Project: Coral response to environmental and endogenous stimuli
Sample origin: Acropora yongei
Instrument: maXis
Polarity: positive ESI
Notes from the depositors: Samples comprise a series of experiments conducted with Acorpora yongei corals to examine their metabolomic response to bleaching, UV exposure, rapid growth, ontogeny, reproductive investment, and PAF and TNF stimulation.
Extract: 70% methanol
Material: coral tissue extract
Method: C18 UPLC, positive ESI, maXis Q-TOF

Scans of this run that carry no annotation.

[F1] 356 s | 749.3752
107.964 14, 158.963 17, 159.038 14, 184.074 17, 248.096 13, 273.043 13, 278.111 14, 307.295 15, 368.202 15, 381.195 15, 403.258 13, 405.262 13, 443.063 15, 480.797 15, 487.282 23, 635.087 15, 680.372 15, 749.374 100

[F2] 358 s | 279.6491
101.948 12, 104.106 22, 124.998 28, 134.996 14, 153.087 12, 159.044 12, 162.943 12, 164.064 18, 165.029 19, 166.058 11, 172.031 11, 181.016 14, 184.074 100, 185.074 11, 213.052 13, 226.017 20, 240.097 42, 250.128 14

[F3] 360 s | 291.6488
104.106 100, 104.999 33, 109.104 32, 112.988 34, 121.021 33, 125.001 73, 162.944 33, 181.024 81, 181.079 33, 184.072 90, 185.050 36, 190.052 40, 198.963 42, 219.075 34, 221.083 35, 240.100 92, 241.137 36, 254.110 33

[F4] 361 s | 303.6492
104.107 22, 105.002 15, 105.070 12, 107.084 11, 112.990 13, 124.999 36, 162.947 20, 167.042 14, 180.959 14, 181.026 34, 184.074 100, 185.076 21, 197.047 12, 198.968 11, 212.234 27, 240.100 46, 241.103 19, 296.058 13

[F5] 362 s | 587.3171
146.980 33, 184.074 20, 260.045 15, 289.212 12, 294.690 15, 306.267 12, 334.909 12, 397.023 12, 405.026 11, 405.302 33, 406.303 30, 465.792 11, 521.196 12, 531.251 100, 532.243 29, 539.334 13, 557.782 11, 587.316 23

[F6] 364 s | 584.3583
104.107 5, 184.074 10, 367.188 4, 368.196 6, 425.264 7, 481.260 14, 482.255 8, 504.185 5, 525.282 100, 526.286 34, 527.287 14, 562.378 8

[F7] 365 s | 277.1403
97.028 14, 109.022 21, 111.021 13, 112.989 19, 116.010 12, 118.027 13, 119.021 13, 121.099 16, 126.021 13, 127.038 12, 131.003 50, 147.033 21, 149.012 27, 156.036 100, 191.021 22, 203.020 21, 217.041 15, 227.018 17

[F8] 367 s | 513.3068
104.105 4, 132.100 3, 133.104 3, 137.132 3, 146.971 3, 149.129 4, 159.006 4, 184.076 3, 185.040 3, 233.220 3, 265.043 3, 265.137 4, 277.191 3, 313.272 4, 357.843 3, 369.200 4, 510.785 4, 513.303 100

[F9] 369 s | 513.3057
97.066 58, 104.104 53, 121.105 58, 131.087 96, 147.121 60, 180.143 60, 184.072 56, 189.008 58, 201.108 58, 206.949 60, 243.218 100, 258.033 58, 261.089 60, 261.222 53, 302.904 61, 310.099 61, 337.104 71, 428.679 62

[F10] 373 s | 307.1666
95.081 37, 104.105 70, 112.990 78, 122.915 35, 125.002 40, 125.096 37, 136.932 77, 139.036 40, 140.034 40, 159.949 38, 162.945 87, 180.955 35, 181.050 35, 184.073 100, 186.045 35, 192.957 55, 198.970 59, 228.983 35

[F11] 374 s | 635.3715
159.042 6, 160.049 6, 161.129 6, 248.102 6, 261.031 6, 272.084 6, 279.148 6, 289.155 5, 289.310 6, 333.246 7, 369.202 100, 370.205 46, 371.217 16, 482.729 6, 520.234 6, 520.274 7, 548.631 6, 552.348 6

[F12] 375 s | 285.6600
112.991 29, 131.003 35, 149.058 27, 159.961 25, 170.006 25, 180.962 27, 184.074 100, 192.955 59, 210.962 32, 224.114 26, 228.052 27, 228.977 25, 229.081 25, 231.125 26, 233.028 28, 240.032 38, 240.111 27, 254.986 27

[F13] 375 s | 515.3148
104.106 60, 105.110 7, 199.067 7, 228.058 7, 340.860 7, 350.174 7, 409.149 7, 429.186 7, 436.951 7, 449.182 7, 455.285 7, 459.132 8, 459.248 100, 465.130 7, 478.323 8, 485.776 8, 513.316 8, 515.313 31

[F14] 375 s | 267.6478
98.983 100, 100.987 6, 104.106 13, 112.013 9, 112.987 11, 113.999 8, 124.998 7, 131.002 6, 132.918 6, 143.034 7, 152.010 6, 155.044 8, 162.942 17, 180.073 7, 184.074 22, 194.197 7, 224.117 7, 228.981 7

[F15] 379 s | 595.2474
104.107 13, 264.968 16, 282.979 24, 300.988 30, 307.183 8, 319.004 9, 319.171 9, 331.209 9, 357.012 9, 364.199 12, 369.231 10, 375.039 10, 407.146 9, 487.009 10, 528.188 9, 550.804 10, 559.220 9, 595.245 100

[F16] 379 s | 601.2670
117.069 5, 131.084 5, 137.015 5, 147.116 5, 173.131 5, 201.161 5, 289.222 5, 301.175 7, 330.910 5, 332.128 5, 345.020 15, 361.016 4, 391.246 6, 417.302 5, 432.738 4, 435.334 5, 463.140 5, 601.262 100

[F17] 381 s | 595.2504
104.111 18, 135.084 18, 177.094 17, 184.073 62, 249.153 19, 264.970 23, 282.972 26, 284.976 16, 300.982 28, 331.225 26, 337.671 16, 341.136 18, 356.707 18, 369.227 18, 370.232 17, 445.277 17, 578.251 30, 595.244 100

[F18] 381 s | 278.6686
104.105 17, 112.990 22, 118.920 38, 130.028 10, 136.930 100, 150.035 10, 154.940 78, 158.029 10, 172.951 26, 174.947 12, 184.076 29, 192.956 15, 194.935 12, 210.964 27, 212.979 14, 228.975 16, 236.984 14, 270.163 9

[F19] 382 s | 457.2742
176.992 10, 266.285 8, 284.293 12, 417.237 100, 433.206 6, 438.300 4, 451.213 6

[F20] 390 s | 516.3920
104.106 46, 117.068 13, 132.102 35, 140.069 12, 178.102 13, 184.074 13, 185.136 12, 229.083 14, 295.315 12, 307.050 13, 344.196 12, 365.221 15, 371.213 12, 381.187 12, 394.374 14, 416.004 12, 457.478 14, 516.388 100

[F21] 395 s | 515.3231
102.056 6, 123.036 6, 158.962 5, 161.057 5, 180.076 7, 184.073 7, 203.061 5, 205.013 5, 237.068 5, 249.156 6, 276.130 5, 293.168 5, 327.213 6, 371.217 6, 373.217 6, 398.840 6, 410.502 7, 515.318 100

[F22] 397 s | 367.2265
94.065 60, 107.085 96, 122.097 100, 131.081 62, 135.992 63, 146.103 73, 160.102 62, 187.144 65, 188.147 69, 217.182 82, 221.053 64, 226.147 67, 232.012 72, 252.175 62, 266.103 63, 287.060 67, 333.173 66, 350.247 62

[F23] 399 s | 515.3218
66.945 13, 93.067 13, 109.063 13, 119.082 15, 185.034 12, 186.899 14, 195.003 13, 241.053 12, 247.163 13, 290.062 13, 299.152 15, 341.180 21, 343.225 13, 356.027 13, 357.960 13, 400.102 15, 445.189 13, 515.321 100

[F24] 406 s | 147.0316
97.003 10, 106.003 20, 124.012 20, 128.055 8, 131.059 9, 133.076 11, 134.010 12, 134.095 21, 135.101 100, 144.987 5

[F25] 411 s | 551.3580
173.092 14, 184.073 32, 185.078 23, 207.992 18, 216.979 12, 234.081 14, 275.036 13, 293.144 15, 322.243 13, 341.300 12, 367.332 15, 422.843 12, 461.262 13, 461.292 12, 464.246 14, 484.202 12, 505.119 19, 551.353 100

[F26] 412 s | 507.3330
121.102 16, 135.049 14, 176.084 15, 177.081 13, 181.113 14, 192.076 15, 218.059 15, 226.992 18, 325.028 15, 329.160 13, 345.187 16, 349.244 15, 357.116 13, 371.159 14, 389.276 15, 413.293 13, 457.117 15, 507.326 100

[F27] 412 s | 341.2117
98.983 13, 104.107 14, 111.043 27, 114.090 13, 133.067 13, 137.059 100, 138.059 24, 145.100 24, 146.985 13, 151.074 12, 152.081 13, 161.096 15, 165.027 17, 180.076 13, 201.029 12, 235.111 12, 304.142 14, 326.868 12

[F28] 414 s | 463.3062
155.007 9, 294.314 100, 295.314 10, 312.325 28, 392.289 11, 405.293 4, 448.320 5, 463.303 18

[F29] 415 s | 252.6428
92.965 9, 102.922 9, 118.920 30, 136.930 100, 137.095 11, 154.940 54, 162.943 9, 172.951 34, 174.950 22, 188.964 18, 190.960 15, 191.965 11, 192.953 12, 194.974 32, 198.968 11, 206.975 10, 210.967 10, 221.076 12

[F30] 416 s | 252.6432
96.041 12, 97.991 12, 99.988 11, 118.919 31, 119.928 12, 131.084 12, 135.079 12, 136.930 100, 154.942 35, 156.943 13, 172.955 34, 175.952 20, 183.179 14, 185.966 14, 194.966 13, 198.980 18, 210.971 11, 233.150 13

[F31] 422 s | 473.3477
135.079 15, 201.097 22, 223.129 15, 229.081 14, 265.049 14, 273.079 15, 273.129 16, 277.885 15, 285.121 17, 333.137 16, 371.248 15, 373.829 20, 389.257 16, 418.663 16, 471.176 16, 471.297 15, 471.348 17, 473.341 100

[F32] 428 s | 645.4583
104.106 47, 105.113 18, 109.065 17, 132.100 33, 149.095 17, 153.099 18, 218.949 20, 220.249 18, 265.186 14, 266.052 15, 278.148 20, 369.667 15, 382.238 16, 467.392 16, 532.796 15, 559.207 15, 643.481 19, 645.455 100

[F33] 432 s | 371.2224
98.983 17, 105.074 23, 115.077 18, 117.032 14, 121.067 15, 124.993 14, 131.077 25, 131.997 16, 147.113 15, 172.015 14, 181.102 20, 216.104 15, 235.141 16, 239.939 14, 245.114 100, 246.117 15, 271.097 15, 324.318 14

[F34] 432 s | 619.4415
184.074 15, 195.091 11, 207.090 11, 245.121 9, 270.219 13, 290.930 10, 310.201 10, 329.171 13, 330.903 12, 339.194 12, 385.187 12, 397.241 10, 403.852 12, 414.350 9, 467.360 12, 599.198 11, 602.437 11, 619.441 100

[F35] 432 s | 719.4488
104.107 21, 184.072 63, 187.127 32, 213.121 22, 245.113 100, 245.161 19, 246.119 34, 253.193 18, 267.052 20, 353.207 22, 355.231 20, 369.238 31, 371.192 34, 371.219 82, 372.186 20, 375.262 24, 427.859 20, 453.232 22

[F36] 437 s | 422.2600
124.083 13, 163.074 13, 221.121 16, 254.075 14, 311.144 14, 324.304 15, 353.206 67, 355.213 15, 361.266 14, 363.285 13, 364.082 18, 367.193 22, 377.954 13, 386.236 14, 397.911 14, 403.281 100, 404.282 23, 422.258 14

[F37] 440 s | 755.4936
107.087 8, 184.069 9, 207.098 8, 304.955 10, 353.208 100, 354.210 24, 403.289 15, 404.285 8, 407.280 8, 419.309 7, 421.281 8, 425.271 14, 426.262 13, 427.313 9, 456.262 7, 468.876 9, 544.815 7, 659.639 8

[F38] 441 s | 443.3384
139.004 12, 150.127 17, 151.145 13, 181.081 14, 184.075 12, 203.046 15, 258.078 8, 261.130 10, 266.093 12, 299.182 14, 318.741 9, 351.173 12, 357.222 12, 359.241 11, 427.266 10, 430.217 14, 441.284 9, 443.333 100

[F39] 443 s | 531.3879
95.049 13, 104.992 11, 231.070 14, 269.111 13, 305.212 11, 341.220 11, 347.142 16, 347.220 15, 365.210 11, 407.195 13, 421.188 12, 427.242 15, 443.356 18, 457.287 11, 460.305 12, 517.254 11, 529.268 15, 531.383 100

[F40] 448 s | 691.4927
109.098 9, 121.108 9, 147.053 13, 167.109 13, 184.072 20, 245.115 11, 354.197 9, 355.223 11, 357.239 100, 358.244 48, 383.180 9, 389.140 10, 427.278 17, 428.298 9, 435.725 10, 481.156 11, 543.789 11, 689.437 12

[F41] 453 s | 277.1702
107.086 26, 119.047 24, 119.086 57, 129.069 34, 131.085 30, 142.078 47, 143.085 31, 144.092 26, 145.101 44, 155.082 36, 157.099 58, 159.115 28, 167.089 23, 170.104 54, 181.101 28, 183.118 100, 195.114 49, 208.119 27

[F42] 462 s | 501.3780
135.079 13, 175.112 14, 213.171 16, 258.085 10, 281.177 13, 309.858 14, 316.221 11, 325.098 14, 337.197 10, 369.200 10, 373.315 14, 389.188 13, 405.223 11, 430.255 12, 439.168 11, 471.319 9, 483.245 11, 501.376 100

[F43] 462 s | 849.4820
157.100 12, 158.966 14, 184.072 24, 226.957 13, 396.893 14, 421.332 13, 426.766 13, 432.885 14, 512.835 13, 515.275 16, 607.902 13, 645.801 13, 654.344 17, 658.772 13, 716.760 13, 771.262 13, 847.618 13, 849.475 100

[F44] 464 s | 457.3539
107.046 9, 138.984 12, 163.009 11, 177.008 10, 182.980 9, 185.062 9, 217.168 10, 229.081 13, 230.049 10, 256.030 9, 276.935 12, 284.907 11, 301.072 10, 331.215 17, 371.375 11, 377.162 11, 427.288 10, 457.349 100

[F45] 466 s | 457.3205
111.119 16, 143.075 19, 167.012 25, 203.097 21, 224.866 21, 227.098 19, 235.133 18, 254.901 24, 295.203 17, 313.195 17, 331.217 23, 334.851 22, 338.876 25, 351.234 16, 359.246 18, 411.306 17, 455.329 17, 457.315 100

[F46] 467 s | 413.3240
119.082 19, 122.058 15, 123.079 18, 150.124 15, 170.022 20, 187.149 38, 197.118 23, 292.906 13, 295.189 14, 301.072 14, 305.098 14, 313.198 15, 320.275 20, 331.214 18, 345.199 13, 366.029 18, 367.191 35, 413.323 100

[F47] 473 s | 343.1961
93.069 21, 105.002 20, 121.058 22, 121.102 23, 122.030 23, 129.071 23, 142.998 19, 149.131 21, 165.018 23, 181.103 23, 189.092 20, 206.037 22, 212.065 19, 224.069 25, 229.073 40, 233.126 20, 327.207 22, 343.194 100

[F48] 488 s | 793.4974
97.027 35, 149.134 43, 161.133 47, 169.102 76, 199.147 52, 229.195 31, 257.187 33, 265.191 32, 283.204 67, 331.225 32, 332.226 50, 357.241 61, 358.245 45, 383.260 30, 411.261 28, 493.284 36, 631.437 100, 632.432 67

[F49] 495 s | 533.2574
109.104 7, 190.928 8, 440.874 5, 441.848 6, 462.199 6, 462.254 5, 489.256 7, 500.215 9, 502.689 5, 504.261 8, 505.256 7, 506.257 7, 515.243 67, 516.242 20, 517.258 9, 522.705 6, 531.388 10, 533.255 100

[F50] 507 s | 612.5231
121.101 9, 123.120 11, 148.934 7, 172.069 9, 173.128 9, 201.127 10, 223.146 8, 239.236 20, 251.183 8, 264.130 8, 275.152 8, 281.236 9, 285.279 9, 297.205 24, 352.214 8, 360.324 9, 369.884 8, 612.520 100

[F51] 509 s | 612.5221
147.130 10, 169.049 12, 177.169 11, 239.236 17, 245.133 9, 249.122 10, 257.250 9, 259.242 9, 267.104 9, 281.109 9, 297.199 27, 298.210 15, 299.206 11, 303.247 9, 357.286 13, 390.860 11, 418.740 10, 612.519 100

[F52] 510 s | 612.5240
145.102 42, 158.961 31, 177.161 35, 195.175 67, 197.090 41, 202.949 37, 239.246 42, 241.139 68, 251.117 35, 275.258 37, 297.206 100, 298.204 33, 301.139 42, 314.185 34, 377.242 36, 394.864 32, 435.264 35, 437.429 32

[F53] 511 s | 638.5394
121.106 14, 144.102 10, 163.151 10, 195.178 10, 206.117 8, 215.140 8, 237.111 8, 252.125 11, 255.021 10, 265.258 12, 281.180 9, 297.206 30, 299.179 11, 366.878 8, 369.204 10, 495.359 11, 635.365 8, 638.538 100

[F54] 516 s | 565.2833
113.136 13, 158.964 16, 205.065 12, 209.080 11, 216.913 12, 226.949 26, 261.108 16, 279.118 19, 291.875 12, 294.926 12, 334.810 16, 382.292 11, 502.262 15, 505.273 11, 533.254 18, 537.298 14, 547.268 11, 565.286 100

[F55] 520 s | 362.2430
104.974 11, 138.058 14, 149.022 60, 149.046 16, 150.024 10, 158.968 14, 168.866 17, 179.134 13, 181.097 17, 194.094 20, 198.918 14, 219.130 9, 226.950 11, 230.057 13, 233.855 9, 276.212 18, 346.164 10, 362.240 100

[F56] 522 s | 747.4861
135.002 18, 179.174 15, 189.128 21, 197.081 14, 200.951 31, 263.092 14, 285.241 19, 293.239 18, 326.900 17, 381.230 16, 385.234 100, 386.237 22, 387.233 17, 389.284 21, 411.171 17, 538.893 13, 690.092 15, 744.518 18

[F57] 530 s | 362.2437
123.076 18, 135.079 17, 149.024 19, 158.963 21, 226.944 15, 232.054 14, 348.118 10, 362.239 100

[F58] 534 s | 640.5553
97.100 6, 123.076 7, 151.145 9, 177.166 7, 195.172 16, 200.956 7, 217.948 7, 234.950 7, 265.254 7, 289.165 7, 297.207 15, 298.214 19, 356.285 7, 359.868 8, 363.319 7, 638.345 8, 638.525 15, 640.551 100

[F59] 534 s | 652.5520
107.960 14, 123.112 15, 178.135 15, 190.123 16, 207.170 13, 208.183 13, 213.107 17, 263.112 18, 309.207 30, 359.227 13, 427.922 14, 521.415 17, 581.747 19, 620.920 15, 638.297 18, 649.404 15, 650.543 27, 652.548 100

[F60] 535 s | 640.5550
135.000 5, 177.160 6, 178.184 6, 184.074 5, 195.173 9, 229.198 5, 261.210 5, 284.210 4, 285.278 6, 296.180 8, 297.203 29, 298.199 6, 353.930 5, 367.186 4, 441.375 5, 483.392 5, 606.903 5, 640.548 100

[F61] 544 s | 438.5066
107.968 12, 159.121 12, 162.942 6, 166.939 11, 173.105 13, 184.077 12, 184.885 8, 191.916 9, 200.952 9, 233.116 10, 243.015 8, 263.118 10, 276.235 12, 279.892 9, 329.843 7, 375.300 10, 399.202 10, 438.501 100

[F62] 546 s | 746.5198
200.950 15, 226.951 7, 282.964 8, 320.858 8, 336.920 13, 365.157 11, 381.230 8, 389.300 8, 394.876 11, 456.849 8, 473.797 10, 475.228 9, 483.371 8, 531.468 9, 542.828 9, 543.979 8, 738.054 8, 746.517 100

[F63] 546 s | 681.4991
164.005 22, 270.985 18, 275.902 13, 277.925 13, 293.093 12, 343.890 21, 447.838 14, 448.934 12, 455.170 12, 500.465 13, 505.459 16, 540.475 100, 541.476 21, 590.848 12, 638.444 19, 638.501 14, 639.437 14, 681.498 25

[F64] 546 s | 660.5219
200.947 18, 245.228 18, 262.252 53, 262.921 17, 280.273 19, 341.227 18, 348.081 18, 387.257 20, 404.921 18, 487.391 20, 500.477 88, 518.038 21, 518.495 100, 519.448 17, 519.495 40, 520.498 18, 599.468 19, 657.498 23

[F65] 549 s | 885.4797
158.963 19, 226.949 14, 352.891 19, 360.314 19, 401.345 14, 411.867 21, 419.239 14, 489.878 15, 537.247 18, 583.282 33, 584.293 34, 618.314 18, 656.964 15, 817.490 100, 818.487 55, 821.614 14, 839.449 15, 870.826 17

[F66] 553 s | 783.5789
184.073 18, 393.297 100, 394.298 26, 395.306 4, 413.266 50, 414.271 16, 415.268 5

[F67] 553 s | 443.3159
107.087 16, 164.917 13, 191.029 15, 197.076 14, 199.036 17, 218.098 22, 234.191 19, 368.194 13, 377.184 16, 389.304 16, 390.307 16, 411.285 100, 412.289 30, 413.306 16, 414.313 19, 431.262 13, 441.226 21, 443.321 75

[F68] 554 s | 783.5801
158.961 4, 184.073 22, 301.140 5, 392.874 4, 393.295 100, 394.298 27, 395.299 9, 411.297 4, 413.264 53, 414.266 15, 415.272 10, 443.325 5, 764.553 6

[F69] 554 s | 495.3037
158.968 17, 164.970 12, 184.888 6, 220.934 18, 226.947 40, 235.163 14, 236.927 11, 280.859 13, 291.168 19, 327.145 11, 362.825 6, 375.107 20, 390.329 21, 419.213 6, 424.506 15, 491.724 9, 495.297 100

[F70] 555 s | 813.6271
184.075 18, 216.924 9, 226.950 16, 252.886 10, 336.927 7, 339.047 11, 393.291 13, 394.295 8, 401.281 8, 404.921 14, 442.463 12, 443.309 100, 444.314 39, 446.331 8, 472.931 9, 514.795 9, 610.793 9, 630.675 10

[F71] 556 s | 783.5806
123.936 6, 158.960 7, 184.072 32, 185.078 7, 226.956 6, 237.071 8, 289.929 6, 310.912 6, 393.295 100, 394.296 23, 404.920 6, 413.263 22, 414.257 10, 445.188 6, 446.893 9, 747.469 7, 764.539 12, 779.593 6

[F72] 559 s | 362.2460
102.951 10, 104.965 16, 122.975 11, 133.061 5, 149.022 27, 158.962 23, 166.922 8, 217.100 18, 226.944 16, 231.061 13, 265.140 14, 360.363 10, 362.242 100

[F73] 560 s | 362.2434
104.968 17, 123.081 11, 124.123 15, 150.128 12, 150.911 11, 158.963 13, 179.137 11, 179.141 11, 179.151 16, 203.151 14, 226.947 13, 239.101 9, 251.127 10, 344.234 10, 345.224 11, 362.239 100

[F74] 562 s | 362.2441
105.070 64, 129.116 37, 133.099 39, 158.963 100, 160.124 50, 165.085 56, 171.009 35, 175.106 47, 220.065 49, 226.947 49, 230.054 55, 233.192 61, 235.132 37, 261.182 46, 269.300 47, 309.899 29
